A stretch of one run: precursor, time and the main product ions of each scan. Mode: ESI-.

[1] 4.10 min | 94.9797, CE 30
m/z  I
94.9797  100
76.9689  81
79.9562  19

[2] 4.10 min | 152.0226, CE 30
m/z  I
152.0229  100
109.0226  60
108.0193  20
109.0162  14

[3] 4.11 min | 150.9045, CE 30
m/z  I
108.0193  100
150.9052  10

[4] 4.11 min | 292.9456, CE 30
m/z  I
274.8807  100
232.9243  17

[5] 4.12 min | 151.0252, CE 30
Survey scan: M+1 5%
m/z  I
151.0253  100
108.0193  13

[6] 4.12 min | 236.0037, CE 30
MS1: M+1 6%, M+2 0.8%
m/z  I
151.0253  100
61.9872  47
59.0127  2
142.9977  2

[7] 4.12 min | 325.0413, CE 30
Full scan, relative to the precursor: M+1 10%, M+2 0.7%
m/z  I
151.0253  100

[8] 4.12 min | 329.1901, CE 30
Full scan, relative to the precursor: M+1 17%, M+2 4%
m/z  I
329.1905  100
154.9464  32
172.9570  29
137.0346  29
224.9525  26
61.9873  21
251.2126  20
188.9856  18
151.0253  16
232.9752  15
111.0077  15
204.9624  11
144.9949  11
222.9723  11

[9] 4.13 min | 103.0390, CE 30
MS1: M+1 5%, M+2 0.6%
m/z  I
103.0390  100
57.0334  73
101.0233  2
85.0284  2

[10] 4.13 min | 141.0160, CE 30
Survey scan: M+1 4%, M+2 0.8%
m/z  I
59.0127  100
141.0198  32
84.0539  4
72.0051  4

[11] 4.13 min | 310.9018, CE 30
m/z  I
274.8808  100
292.8914  55

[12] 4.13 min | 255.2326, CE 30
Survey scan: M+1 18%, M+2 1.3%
m/z  I
255.2327  100
172.9572  9
154.9465  8
61.9872  6
194.9395  1
173.0073  1
151.0254  1
236.8954  1
176.9283  1

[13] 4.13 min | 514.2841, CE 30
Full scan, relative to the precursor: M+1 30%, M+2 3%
m/z  I
514.2842  100

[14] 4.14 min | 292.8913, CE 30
m/z  I
274.8807  100
292.8913  24
232.9243  17

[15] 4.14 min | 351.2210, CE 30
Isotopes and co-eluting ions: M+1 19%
m/z  I
255.2326  100
273.1946  71
351.2173  28
292.8913  10
332.8455  10
274.8808  7
176.9286  7
269.2112  6
269.2480  5
194.9392  5
314.8736  3
307.1833  3
305.1848  2
254.9063  2

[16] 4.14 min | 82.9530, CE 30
m/z  I
82.9531  100
66.9581  3

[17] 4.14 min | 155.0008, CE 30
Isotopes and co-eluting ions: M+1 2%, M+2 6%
m/z  I
59.0127  100

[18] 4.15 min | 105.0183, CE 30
m/z  I
57.0335  100
59.0377  55
59.0402  14
105.0184  10

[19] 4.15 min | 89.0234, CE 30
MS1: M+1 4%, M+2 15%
m/z  I
89.0234  100
87.0077  2
71.0127  2
62.0026  1
85.8820  1

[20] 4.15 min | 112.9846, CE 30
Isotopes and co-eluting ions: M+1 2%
m/z  I
68.9946  100
112.9845  9
68.9577  2

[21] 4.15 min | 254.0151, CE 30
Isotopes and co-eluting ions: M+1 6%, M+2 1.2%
m/z  I
61.9873  100
172.0970  3

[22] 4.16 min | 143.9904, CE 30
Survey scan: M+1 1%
m/z  I
61.9872  100

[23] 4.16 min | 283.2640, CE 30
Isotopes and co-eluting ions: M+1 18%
m/z  I
283.2642  100
283.1103  2
282.9516  1

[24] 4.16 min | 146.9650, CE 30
m/z  I
61.9872  100
146.9652  3

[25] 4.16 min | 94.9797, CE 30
m/z  I
94.9798  100
76.9690  60
79.9563  22
76.9253  1

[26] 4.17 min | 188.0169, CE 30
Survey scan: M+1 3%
m/z  I
61.9872  100
103.0390  11
188.0171  3

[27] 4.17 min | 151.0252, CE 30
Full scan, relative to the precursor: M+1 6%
m/z  I
151.0252  100
108.0193  14

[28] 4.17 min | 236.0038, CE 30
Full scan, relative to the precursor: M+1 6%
m/z  I
151.0252  100
61.9872  83
142.9975  5
59.0127  5
217.9090  3

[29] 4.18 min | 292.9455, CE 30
m/z  I
274.8809  100
232.9244  16

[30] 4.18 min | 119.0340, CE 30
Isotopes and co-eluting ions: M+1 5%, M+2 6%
m/z  I
79.9563  100
81.9519  9
82.0333  7
102.1314  7

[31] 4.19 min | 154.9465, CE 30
m/z  I
59.0127  100
154.9465  23

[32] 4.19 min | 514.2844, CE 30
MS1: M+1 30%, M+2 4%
m/z  I
514.2844  100

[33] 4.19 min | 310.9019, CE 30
m/z  I
274.8808  100
292.8914  58
232.9243  2

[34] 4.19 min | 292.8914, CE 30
m/z  I
274.8809  100
292.8914  23
232.9245  16

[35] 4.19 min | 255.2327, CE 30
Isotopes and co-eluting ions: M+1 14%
m/z  I
255.2328  100
154.9465  10
172.9572  9
61.9872  7
194.9394  1
236.8961  1
176.9286  1

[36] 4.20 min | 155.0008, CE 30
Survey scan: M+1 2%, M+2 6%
m/z  I
59.0127  100

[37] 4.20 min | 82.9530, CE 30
m/z  I
82.9531  100
66.9581  4

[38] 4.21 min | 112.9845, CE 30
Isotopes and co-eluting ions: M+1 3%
m/z  I
68.9947  100
112.9843  8

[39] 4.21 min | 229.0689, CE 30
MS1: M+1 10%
m/z  I
103.0391  100
229.0690  4
57.0334  2

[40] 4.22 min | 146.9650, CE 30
m/z  I
61.9872  100
146.9651  3

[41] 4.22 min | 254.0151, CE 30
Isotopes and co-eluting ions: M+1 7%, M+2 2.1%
m/z  I
61.9873  100
172.0972  2

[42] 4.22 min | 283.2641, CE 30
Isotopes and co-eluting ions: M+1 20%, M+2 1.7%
m/z  I
283.2642  100
283.1108  2

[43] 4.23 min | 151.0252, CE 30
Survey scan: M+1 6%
m/z  I
151.0253  100
108.0193  13

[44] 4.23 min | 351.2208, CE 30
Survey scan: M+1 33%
m/z  I
255.2328  100
273.1947  87
351.2169  32
332.8446  10
176.9284  8
269.2482  7
274.8806  7
292.8916  5
194.9391  4
218.9396  4
307.1819  3
305.1852  3
269.2121  3
232.9243  3

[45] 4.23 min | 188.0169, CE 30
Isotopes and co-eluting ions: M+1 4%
m/z  I
61.9872  100
103.0390  11
188.0170  4

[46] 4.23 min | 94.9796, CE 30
m/z  I
94.9798  100
76.9690  46
79.9564  24

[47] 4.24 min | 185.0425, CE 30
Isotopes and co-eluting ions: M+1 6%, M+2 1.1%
m/z  I
103.0391  100
57.0334  2

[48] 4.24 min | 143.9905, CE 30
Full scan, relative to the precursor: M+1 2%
m/z  I
61.9872  100
78.0833  6
57.9933  5

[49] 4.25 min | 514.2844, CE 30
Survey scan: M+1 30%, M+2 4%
m/z  I
514.2841  100
513.5244  1

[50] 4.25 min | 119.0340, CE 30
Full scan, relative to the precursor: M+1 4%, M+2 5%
m/z  I
79.9564  100
59.0127  29
119.0351  19
101.9230  16
89.0775  12

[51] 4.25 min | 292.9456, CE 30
m/z  I
274.8807  100
232.9243  16

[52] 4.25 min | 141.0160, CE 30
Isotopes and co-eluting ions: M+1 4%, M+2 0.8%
m/z  I
59.0127  100
141.0197  36
85.8857  4
128.1651  3
56.0809  3

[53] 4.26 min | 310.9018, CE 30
m/z  I
274.8809  100
292.8914  57

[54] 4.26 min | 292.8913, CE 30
m/z  I
274.8808  100
292.8914  23
232.9244  16

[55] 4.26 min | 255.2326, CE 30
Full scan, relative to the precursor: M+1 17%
m/z  I
255.2327  100
172.9571  9
154.9465  8
61.9873  8
194.9389  1
236.8957  1

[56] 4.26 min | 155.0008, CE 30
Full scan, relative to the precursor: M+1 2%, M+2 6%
m/z  I
59.0127  100

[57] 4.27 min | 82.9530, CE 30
m/z  I
82.9531  100
66.9582  4

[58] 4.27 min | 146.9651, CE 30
m/z  I
61.9873  100
146.9653  4
57.9747  2

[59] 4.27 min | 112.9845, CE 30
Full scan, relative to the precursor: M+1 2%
m/z  I
68.9947  100
112.9843  6

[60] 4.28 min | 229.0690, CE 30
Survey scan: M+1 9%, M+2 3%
m/z  I
103.0390  100
229.0691  4

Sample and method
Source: Mus musculus
MS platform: Thermo Q Exactive HF-X Orbitrap
Study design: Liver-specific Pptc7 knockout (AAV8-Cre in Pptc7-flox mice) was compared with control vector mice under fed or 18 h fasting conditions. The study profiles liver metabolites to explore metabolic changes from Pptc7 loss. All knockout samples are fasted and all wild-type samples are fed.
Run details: treatment: fed (control); material: Liver; method: HILIC negative mode; genotype: wild type; extract: acetonitrile/methanol/water 4/4/2
Dataset: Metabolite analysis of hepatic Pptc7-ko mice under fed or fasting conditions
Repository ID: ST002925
